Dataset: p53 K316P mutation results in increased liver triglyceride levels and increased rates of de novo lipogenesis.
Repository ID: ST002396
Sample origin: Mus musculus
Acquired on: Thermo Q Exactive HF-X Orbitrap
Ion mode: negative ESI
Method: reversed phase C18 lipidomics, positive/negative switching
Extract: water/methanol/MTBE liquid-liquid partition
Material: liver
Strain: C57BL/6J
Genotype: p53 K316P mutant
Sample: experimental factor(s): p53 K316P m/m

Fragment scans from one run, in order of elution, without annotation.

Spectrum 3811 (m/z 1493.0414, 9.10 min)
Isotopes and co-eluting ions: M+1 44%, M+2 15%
s 30-100%	253.2170, 303.2330, 304.2359
m 5-30%	196.0372, 254.2209, 259.2441, 450.2644, 736.4909, 737.4923
w 0-5%	140.0107, 205.1960, 235.7557, 304.2730, 451.2642, 488.5832, 710.4279, 715.1780

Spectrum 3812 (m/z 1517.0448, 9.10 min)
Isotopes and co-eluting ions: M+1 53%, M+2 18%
s 30-100%	253.2174, 303.2328, 304.2358
m 5-30%	140.0111, 196.0372, 254.2212, 255.2335, 259.2442, 281.2276, 325.2171, 450.2595, 638.5995, 736.5003, 973.4590
w 0-5%	165.5332

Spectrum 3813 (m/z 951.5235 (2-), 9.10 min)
s 30-100%	78.9580, 101.9357, 241.0101, 281.2485, 302.1924, 414.9837, 585.0514, 703.6970, 835.0924
m 5-30%	155.4283

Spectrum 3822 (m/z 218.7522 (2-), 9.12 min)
s 30-100%	132.9894, 170.9862, 178.9923, 190.9908, 198.9812, 198.9990
m 5-30%	57.1739, 60.9902, 60.9932, 63.6115, 99.0069, 108.9896, 154.9922, 162.4620, 179.0092, 196.1508, 230.5499, 232.4514

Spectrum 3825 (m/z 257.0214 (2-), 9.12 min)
s 30-100%	213.0141
m 5-30%	60.6692, 67.3175, 85.4921, 203.2119, 216.9893, 217.9245, 228.9887, 236.9952, 239.1642
w 0-5%	52.4265, 64.0242

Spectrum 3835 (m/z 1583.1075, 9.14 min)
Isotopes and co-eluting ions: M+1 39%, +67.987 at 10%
s 30-100%	279.2330
m 5-30%	253.2167, 280.2364, 740.5253, 741.5290, 766.5342
w 0-5%	135.1301, 150.6558, 168.0438, 183.8902, 254.2206, 354.3140, 708.9637, 767.5455, 1028.8470

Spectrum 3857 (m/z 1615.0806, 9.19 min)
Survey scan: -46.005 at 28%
s 30-100%	152.9950, 241.0115, 255.2330, 279.2329, 833.5171
m 5-30%	223.0019, 259.0215, 281.2483, 391.2260, 553.2787
w 0-5%	146.6790, 297.0363, 529.8004, 547.1027, 584.4615, 859.5334, 860.9242, 1230.1337

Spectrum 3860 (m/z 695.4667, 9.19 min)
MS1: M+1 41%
s 30-100%	78.9578, 152.9950, 255.2331
m 5-30%	60.9975, 61.0006, 279.2334, 302.2429, 303.2318, 391.2242, 409.2369
w 0-5%	92.0498, 96.9683, 97.1313, 110.9676, 121.0294

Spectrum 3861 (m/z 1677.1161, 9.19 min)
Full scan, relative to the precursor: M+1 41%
s 30-100%	279.2340, 403.0564
m 5-30%	121.4948, 135.2353, 139.1003, 139.1887, 335.3659, 374.6439, 449.1891, 712.9070, 1524.6060

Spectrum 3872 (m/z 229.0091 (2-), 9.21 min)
s 30-100%	229.0091
w 0-5%	230.0124

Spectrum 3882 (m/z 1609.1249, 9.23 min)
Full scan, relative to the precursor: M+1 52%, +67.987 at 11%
s 30-100%	279.2329
m 5-30%	280.2362, 766.5353, 767.5455
w 0-5%	168.0423, 174.6304, 184.8301, 185.8631, 224.0687, 242.9298, 281.2484, 302.1881, 305.0037, 305.2476, 394.0194, 504.3102, 570.2672, 711.3882

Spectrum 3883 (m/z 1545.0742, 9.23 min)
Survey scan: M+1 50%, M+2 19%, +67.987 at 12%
s 30-100%	279.2329, 303.2330
m 5-30%	140.0109, 259.2418, 280.2362, 304.2366, 476.2762, 762.5084, 763.5094
w 0-5%	196.0372, 247.5140, 253.2175, 302.2373, 450.2651, 477.2815, 478.2946, 1135.4854, 1183.1189

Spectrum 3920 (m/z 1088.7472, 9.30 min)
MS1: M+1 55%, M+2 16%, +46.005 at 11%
s 30-100%	101.0707, 143.1180, 155.0814, 186.1244, 197.1291, 256.2050, 893.6069, 1088.7350
m 5-30%	129.1275, 157.1332, 199.0167, 498.3988

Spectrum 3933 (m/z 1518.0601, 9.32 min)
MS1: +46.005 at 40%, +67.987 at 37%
s 30-100%	255.2331, 279.2336, 301.2173, 302.2371, 303.2315
m 5-30%	121.2609, 199.2214, 253.2177, 257.2281, 267.2008, 281.2492, 297.9520, 360.3473, 452.2824, 1014.6049, 1270.7183, 1486.2987

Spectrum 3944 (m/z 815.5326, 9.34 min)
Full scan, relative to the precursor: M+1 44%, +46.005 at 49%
s 30-100%	75.0076, 255.2334
m 5-30%	60.9918, 64.0940, 85.0282, 93.9330, 113.0233, 142.9541, 149.9369, 249.0636, 302.1882, 327.2350, 461.3421

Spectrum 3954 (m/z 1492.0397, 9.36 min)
s 30-100%	255.2330, 301.2181, 302.1824, 712.6512
m 5-30%	268.8654, 313.1551, 583.6472, 630.9544, 685.3637, 709.4851

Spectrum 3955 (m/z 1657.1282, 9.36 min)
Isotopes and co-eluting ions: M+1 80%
s 30-100%	255.2333, 327.2335
m 5-30%	168.0428, 224.0690, 256.2363, 283.2435, 284.2474, 328.2373, 480.3096, 790.5383, 791.5464
w 0-5%	121.1014, 208.7346, 229.1962, 481.3107, 524.6258, 695.7137, 712.0413

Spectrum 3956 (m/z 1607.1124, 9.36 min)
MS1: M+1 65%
s 30-100%	255.2332, 277.2176, 327.2330
m 5-30%	168.0427, 224.0684, 256.2369, 278.2218, 283.2428, 328.2362, 480.3102, 740.5211, 741.5251, 790.5392, 791.5433
w 0-5%	279.2333, 696.4764, 711.4985, 1268.7406

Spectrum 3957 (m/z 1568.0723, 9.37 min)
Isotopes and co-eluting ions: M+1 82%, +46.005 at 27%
s 30-100%	279.2336, 281.2491, 301.2174, 303.2332
m 5-30%	140.0106, 171.4935, 220.0549, 237.6849, 255.2335, 257.2282, 259.2427, 306.0654, 307.2203, 442.0462, 478.2937, 510.3951, 762.5063, 879.5783

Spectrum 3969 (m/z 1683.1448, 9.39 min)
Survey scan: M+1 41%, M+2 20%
s 30-100%	255.2332, 281.2491, 283.2428, 327.2329
m 5-30%	168.0423, 224.0688, 229.1964, 256.2374, 279.2314, 282.2519, 284.2466, 328.2371, 480.3056, 790.5446, 791.5428, 816.5585, 817.5551, 1537.7719

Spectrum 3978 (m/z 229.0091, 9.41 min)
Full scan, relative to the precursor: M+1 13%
s 30-100%	229.0091

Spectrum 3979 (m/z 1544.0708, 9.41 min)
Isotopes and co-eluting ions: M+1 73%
s 30-100%	279.2335
m 5-30%	738.5098
w 0-5%	140.0110, 196.0377, 255.2327, 301.2179, 458.2672, 476.2789

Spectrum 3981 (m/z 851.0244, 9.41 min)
s 30-100%	255.2332, 327.2328
m 5-30%	60.9902, 116.9339, 121.1546, 224.1714, 283.2438, 747.4589

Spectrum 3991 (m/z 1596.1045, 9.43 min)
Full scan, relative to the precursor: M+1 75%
s 30-100%	255.2329, 327.2325
m 5-30%	168.0426, 224.0694, 241.2174, 279.2327, 280.2345, 283.2431, 303.2322, 304.2367, 305.2492, 480.3088, 790.5421
w 0-5%	229.1954, 256.2377, 281.2442, 328.2362, 462.2982

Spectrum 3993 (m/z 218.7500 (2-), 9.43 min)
s 30-100%	60.6427, 82.7909, 170.9870, 178.9923, 198.9811, 198.9997, 208.6981

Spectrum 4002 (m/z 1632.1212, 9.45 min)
s 30-100%	255.2332, 277.2180, 279.2324, 281.2495, 303.2329, 327.2326, 766.5365
m 5-30%	168.0415, 170.0000, 170.8922, 218.8249, 283.2429, 480.3106, 790.5386, 860.3436, 877.8997, 913.7999, 1431.9968

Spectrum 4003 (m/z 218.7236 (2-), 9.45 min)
s 30-100%	60.1583, 60.9924, 69.0228, 84.8760, 87.0642, 101.3629, 178.9923, 198.9816, 198.9998
m 5-30%	120.3965

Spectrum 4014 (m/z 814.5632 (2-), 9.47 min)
s 30-100%	267.2324, 279.2332
m 5-30%	60.9925, 60.9955, 63.8672, 78.9579, 329.2504, 499.1423, 679.0192
w 0-5%	62.5129, 73.5756, 73.6042, 83.3813, 147.4318, 159.8006, 208.3292, 259.4249

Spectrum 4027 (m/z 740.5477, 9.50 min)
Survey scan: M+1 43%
s 30-100%	241.2171, 288.2927
m 5-30%	60.9931, 78.9577, 152.9945, 279.2308
w 0-5%	73.9436, 132.0177, 280.2367, 281.2417, 399.7465, 740.5447

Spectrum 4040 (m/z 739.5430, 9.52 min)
s 30-100%	277.2175, 279.2336, 280.2368, 287.2874
m 5-30%	60.9941, 78.9580, 140.0114, 152.9948, 239.1821, 241.2171, 278.2205, 281.2482, 282.2529, 305.2487, 306.2513, 391.8307

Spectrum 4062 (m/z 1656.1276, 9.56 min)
s 30-100%	255.2333, 327.2338, 790.5414
m 5-30%	168.0428, 224.0698, 283.2430, 480.3111
w 0-5%	210.5501, 215.1783, 229.1972, 557.6413, 766.7740, 784.9188

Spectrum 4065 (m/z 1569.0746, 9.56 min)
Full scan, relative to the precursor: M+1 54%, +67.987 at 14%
s 30-100%	255.2333, 283.2436, 327.2332
m 5-30%	140.0111, 196.0379, 229.1963, 256.2368, 284.2480, 302.2430, 303.2325, 328.2370, 452.2807, 762.5088, 763.5092
w 0-5%	279.2330, 281.2473, 711.5249, 1407.7047

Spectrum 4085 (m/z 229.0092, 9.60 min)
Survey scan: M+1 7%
s 30-100%	229.0091

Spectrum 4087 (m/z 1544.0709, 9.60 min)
s 30-100%	255.2330, 327.2330
m 5-30%	140.0107, 196.0379, 283.2428, 452.2794, 762.5096
w 0-5%	120.7761, 136.5998, 183.5844, 219.1194, 229.1964, 240.3624, 302.1875, 339.5979, 430.0748, 434.2717, 582.3585

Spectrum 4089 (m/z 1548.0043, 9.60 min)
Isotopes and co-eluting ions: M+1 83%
s 30-100%	255.2329, 327.2327
m 5-30%	140.0108, 196.0377, 256.2357, 283.2427, 328.2351, 452.2796, 762.5066
w 0-5%	115.5522, 152.9952, 229.1967, 305.2482, 329.2405, 434.2651, 525.3853, 711.1684, 799.7286

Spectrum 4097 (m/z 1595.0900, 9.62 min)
s 30-100%	255.2335, 283.2430, 327.2335
m 5-30%	140.0111, 196.0372, 229.1969, 256.2368, 259.0749, 281.2500, 282.2531, 302.2362, 328.2366, 434.8326, 452.2765, 711.0801, 762.5104, 763.5046, 1479.6322

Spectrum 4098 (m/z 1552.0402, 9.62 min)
s 30-100%	255.2330, 281.2489, 283.2432, 327.2329
m 5-30%	140.0111, 196.0379, 229.1962, 281.2825, 452.2790, 478.2954, 762.5056, 788.5244
w 0-5%	177.1649, 255.2618, 293.0889, 524.2789, 682.9748, 913.5024

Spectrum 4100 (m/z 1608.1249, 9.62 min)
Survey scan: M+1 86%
s 30-100%	255.2332, 303.2331, 766.5421
m 5-30%	259.2440, 480.3110
w 0-5%	112.0252, 122.4440, 168.0430, 224.0695, 302.2426, 463.7037, 679.5805

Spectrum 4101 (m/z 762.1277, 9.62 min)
s 30-100%	255.2326, 283.2442, 327.2340
m 5-30%	60.9897, 60.9926, 78.9579, 140.0119, 196.0384, 226.9457, 229.1960, 472.6835, 497.2985

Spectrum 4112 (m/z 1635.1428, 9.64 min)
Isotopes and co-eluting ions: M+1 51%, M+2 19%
s 30-100%	255.2329, 281.2484, 303.2331
m 5-30%	168.0426, 256.2359, 259.2430, 282.2530, 304.2366, 329.2469, 766.5397, 767.5468, 792.5542, 793.5545
w 0-5%	224.0688, 302.2473, 480.3073, 506.3219, 576.0574

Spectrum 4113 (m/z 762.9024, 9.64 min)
s 30-100%	255.2334, 327.2325
m 5-30%	60.9899, 78.9579, 79.9276, 83.8887, 140.0104, 229.1963, 283.2430, 311.1649, 746.0082

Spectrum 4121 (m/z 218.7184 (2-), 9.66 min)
s 30-100%	56.8707, 60.9974, 61.0005, 87.7215, 128.5937, 178.9925, 198.9816, 198.9997
m 5-30%	94.4184

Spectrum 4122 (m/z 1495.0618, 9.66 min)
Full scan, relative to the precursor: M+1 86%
s 30-100%	255.2328, 283.2435, 327.2335
m 5-30%	140.0108, 196.0379, 229.1967, 256.2369, 277.2165, 284.2472, 328.2368, 452.2769, 762.5061, 763.5105
w 0-5%	453.2863, 507.2857, 1363.0314

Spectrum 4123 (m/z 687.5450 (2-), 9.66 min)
s 30-100%	78.9579, 168.0424
m 5-30%	687.5466
w 0-5%	54.2704, 60.9898, 60.9939, 147.2377, 160.5279, 176.3151, 210.9556, 218.3147, 352.9365, 578.6035

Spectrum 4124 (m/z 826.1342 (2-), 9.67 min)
s 30-100%	255.2329, 303.2328
m 5-30%	168.0427, 224.0684, 259.2428, 480.3103, 766.5377
w 0-5%	127.6718, 193.2728, 419.5276, 711.2839, 720.5977

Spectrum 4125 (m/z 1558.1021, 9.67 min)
s 30-100%	253.2172, 255.2329, 303.2331
m 5-30%	168.0419, 259.2428, 281.2484, 480.3115, 711.3782, 716.5284, 766.5419
w 0-5%	134.0475, 209.6430, 224.0696, 227.2029, 327.2333, 811.7089, 919.5832, 1065.9039

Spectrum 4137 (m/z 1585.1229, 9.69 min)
s 30-100%	253.2174, 255.2330, 281.2484, 303.2328
m 5-30%	168.0431, 224.0693, 254.2201, 256.2355, 279.2326, 282.2520, 304.2344, 711.9673, 717.5237, 742.5330, 743.5399, 766.5401, 767.5345, 793.5565

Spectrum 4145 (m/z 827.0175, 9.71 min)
s 30-100%	255.2340, 303.2332
m 5-30%	67.0007, 151.1210, 159.0337, 218.8160, 218.8378, 321.0683, 729.5263

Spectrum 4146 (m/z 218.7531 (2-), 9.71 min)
s 30-100%	61.0000, 71.3859, 96.6756, 139.7841, 146.9908, 167.8306, 171.7143, 178.2145, 178.9918, 193.0423, 198.9817, 198.9998, 220.4590

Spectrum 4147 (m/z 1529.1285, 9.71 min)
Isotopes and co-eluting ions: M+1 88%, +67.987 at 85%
s 30-100%	168.0425, 687.5453
m 5-30%	255.2325, 303.2332
w 0-5%	189.6941, 256.2342, 259.2402, 284.2436, 289.2572, 327.2300, 328.2378, 712.9913, 766.5378, 1482.3594

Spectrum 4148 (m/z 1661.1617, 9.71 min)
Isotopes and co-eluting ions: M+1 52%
s 30-100%	281.2484, 303.2330
m 5-30%	168.0429, 224.0688, 255.2336, 259.2437, 282.2523, 304.2366, 329.2495, 506.3259, 792.5567, 793.5595
w 0-5%	256.2370, 330.2513, 361.1947, 507.3324, 579.7415, 1174.0800

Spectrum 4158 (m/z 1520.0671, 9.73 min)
s 30-100%	255.2334, 281.2495, 283.2443, 327.2332
m 5-30%	140.0105, 196.0377, 229.1956, 277.2162, 303.2323, 452.2813, 762.5000, 788.5242

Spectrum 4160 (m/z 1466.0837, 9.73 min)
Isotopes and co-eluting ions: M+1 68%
s 30-100%	255.2331, 283.2428, 327.2329
m 5-30%	140.0110, 196.0370, 255.2030, 256.2364, 284.2466, 328.2366, 452.2773, 762.5037, 763.5112
w 0-5%	126.8532, 229.1951, 700.9800, 807.4247

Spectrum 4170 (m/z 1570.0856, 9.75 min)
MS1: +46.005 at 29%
s 30-100%	255.2333, 281.2487, 283.2424, 327.2328
m 5-30%	140.0112, 196.0383, 229.1966, 273.4431, 452.2776, 478.2943, 762.5073, 788.5260, 1285.2965
w 0-5%	141.8552

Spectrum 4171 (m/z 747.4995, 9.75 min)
s 30-100%	78.9579, 152.9951, 168.0422, 283.2643, 687.5416
m 5-30%	60.9939, 96.9686, 266.3037, 302.1893, 419.2583
w 0-5%	60.0474, 101.9175, 101.9606, 327.2323, 467.1964, 581.7524

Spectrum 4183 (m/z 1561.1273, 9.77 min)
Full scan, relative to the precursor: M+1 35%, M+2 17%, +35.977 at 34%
s 30-100%	255.2332, 279.2333
m 5-30%	253.2180, 256.2366, 280.2367, 281.2489, 742.5403, 743.5455
w 0-5%	152.9955, 168.0431, 224.0694, 282.2516, 480.3105, 481.3119, 712.3568

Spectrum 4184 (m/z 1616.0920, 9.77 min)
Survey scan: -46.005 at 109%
s 30-100%	152.9953, 283.2649
m 5-30%	302.2376, 327.2347, 419.2578, 437.2709, 747.4984
w 0-5%	143.0748, 150.1636, 278.2389, 296.6203, 463.2239, 712.0625, 1127.0547

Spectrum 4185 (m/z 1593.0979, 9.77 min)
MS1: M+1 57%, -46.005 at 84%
s 30-100%	152.9952, 283.2648
m 5-30%	284.2683, 327.2332, 419.2575, 420.2586, 437.2668, 747.5006, 748.5009
w 0-5%	153.9985, 168.0419, 171.0059, 328.2332, 438.2709, 463.2268, 712.0615, 834.5304, 835.5273

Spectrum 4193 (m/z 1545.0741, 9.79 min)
s 30-100%	255.2328, 327.2330
m 5-30%	114.4780, 140.0111, 185.9705, 196.0383, 218.5663, 221.2315, 223.3898, 256.2360, 283.2435, 328.2350, 393.4404, 452.2798, 687.5245, 762.5065, 763.5153, 1222.8987

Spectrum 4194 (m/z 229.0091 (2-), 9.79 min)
s 30-100%	229.0091
w 0-5%	230.0122
